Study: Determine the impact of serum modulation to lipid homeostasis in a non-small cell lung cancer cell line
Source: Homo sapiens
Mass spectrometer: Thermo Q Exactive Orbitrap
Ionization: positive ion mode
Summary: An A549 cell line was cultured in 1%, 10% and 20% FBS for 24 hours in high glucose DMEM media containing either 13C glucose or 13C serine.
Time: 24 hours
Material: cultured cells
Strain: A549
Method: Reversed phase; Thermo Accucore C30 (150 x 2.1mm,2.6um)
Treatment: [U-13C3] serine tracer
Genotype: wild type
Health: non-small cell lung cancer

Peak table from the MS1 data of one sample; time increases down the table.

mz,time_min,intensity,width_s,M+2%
588.353,18.21,9.4e4,9,-
533.492,18.22,2.6e5,7,-
495.440,18.22,2.4e5,8,-
777.560,18.22,9.7e4,3,-
318.191,18.22,8.3e4,5,-
696.493,18.23,4.9e5,6,-
589.519,18.23,1.9e5,6,-
752.519,18.23,1.5e5,3,-
896.256,18.23,1.5e5,5,-
564.579,18.23,9.1e4,5,-
886.631,18.24,2.7e5,22,-
761.219,18.24,2.0e5,28,-
581.606,18.24,1.7e5,9,-
285.242,18.24,1.5e5,11,-
849.290,18.24,1.4e5,5,-
313.273,18.24,1.4e5,7,-
593.586,18.24,1.1e5,5,-
334.185,18.24,1.0e5,9,-
776.594,18.24,1.0e5,6,-
285.100,18.24,1.0e5,13,-
780.632,18.25,3.1e5,9,-
1157.009,18.25,2.9e5,5,-
874.273,18.25,2.5e5,5,-
406.138,18.25,1.4e5,10,-
834.238,18.25,1.3e5,18,-
248.058,18.25,1.3e5,13,-
355.368,18.25,1.3e5,10,-
1100.273,18.25,1.2e5,10,-
290.159,18.25,8.9e4,11,-
357.066,18.25,8.5e4,7,-
509.474,18.25,8.1e4,3,-
329.210,18.25,8.0e4,3,-
561.448,18.26,3.2e5,7,-
521.456,18.26,2.1e5,6,-
1398.032,18.26,1.6e5,5,-
299.200,18.26,1.3e5,5,-
266.284,18.26,1.2e5,5,-
613.518,18.26,1.1e5,5,-
240.232,18.26,1.1e5,6,-
209.080,18.26,9.2e4,7,-
813.608,18.27,5.6e5,22,-
364.260,18.27,3.1e5,7,-
1378.325,18.27,1.3e5,6,-
532.439,18.27,1.1e5,10,-
762.483,18.28,4.1e5,7,-
757.548,18.28,3.2e5,6,-
887.635,18.28,1.7e5,22,-
844.223,18.28,1.6e5,10,-
1386.973,18.28,1.4e5,3,-
962.625,18.28,1.4e5,6,-
522.507,18.28,1.3e5,18,-
388.393,18.28,1.3e5,19,-
781.575,18.28,1.3e5,6,-
836.479,18.28,1.1e5,4,-
223.096,18.28,1.1e5,3,-
408.222,18.28,9.6e4,5,-
764.615,18.28,8.6e4,3,-
392.227,18.28,8.4e4,3,-
966.316,18.29,3.7e5,6,63
361.273,18.29,3.6e5,7,-
484.282,18.29,3.4e5,7,-
972.247,18.29,1.2e5,4,-
642.529,18.29,1.1e5,6,-
780.211,18.30,1.6e5,10,-
703.538,18.30,9.7e4,3,-
1164.287,18.30,8.9e4,4,-
749.517,18.31,2.7e5,5,-
609.523,18.32,5.2e5,7,-
721.612,18.32,3.7e5,8,-
762.543,18.32,3.4e5,5,-
311.257,18.32,1.7e5,7,-
632.524,18.32,1.3e5,3,-
292.132,18.32,8.3e4,4,-
719.604,18.33,5.9e5,3,-
764.555,18.33,4.0e5,10,-
587.550,18.33,3.9e5,5,-
774.529,18.33,3.4e5,6,-
861.666,18.33,3.3e5,7,-
723.660,18.33,2.9e5,7,-
419.315,18.33,2.0e5,12,-
863.674,18.33,1.7e5,4,-
371.326,18.33,1.6e5,16,-
477.477,18.33,1.3e5,18,-
587.465,18.33,1.1e5,2,-
630.333,18.33,1.1e5,5,-
287.200,18.33,1.1e5,5,-
822.539,18.33,1.0e5,6,-
615.451,18.33,1.0e5,6,-
940.680,18.34,4.0e5,7,-
582.508,18.34,3.9e5,5,-
858.597,18.34,3.7e5,7,-
572.487,18.34,2.7e5,7,-
481.156,18.34,1.1e5,4,-
604.347,18.34,1.0e5,11,-
283.121,18.34,8.7e4,3,-
788.498,18.34,8.6e4,2,-
776.557,18.34,3.7e5,7,-
804.589,18.34,2.0e5,7,-
537.535,18.34,1.1e5,10,-
669.174,18.34,1.0e5,4,-
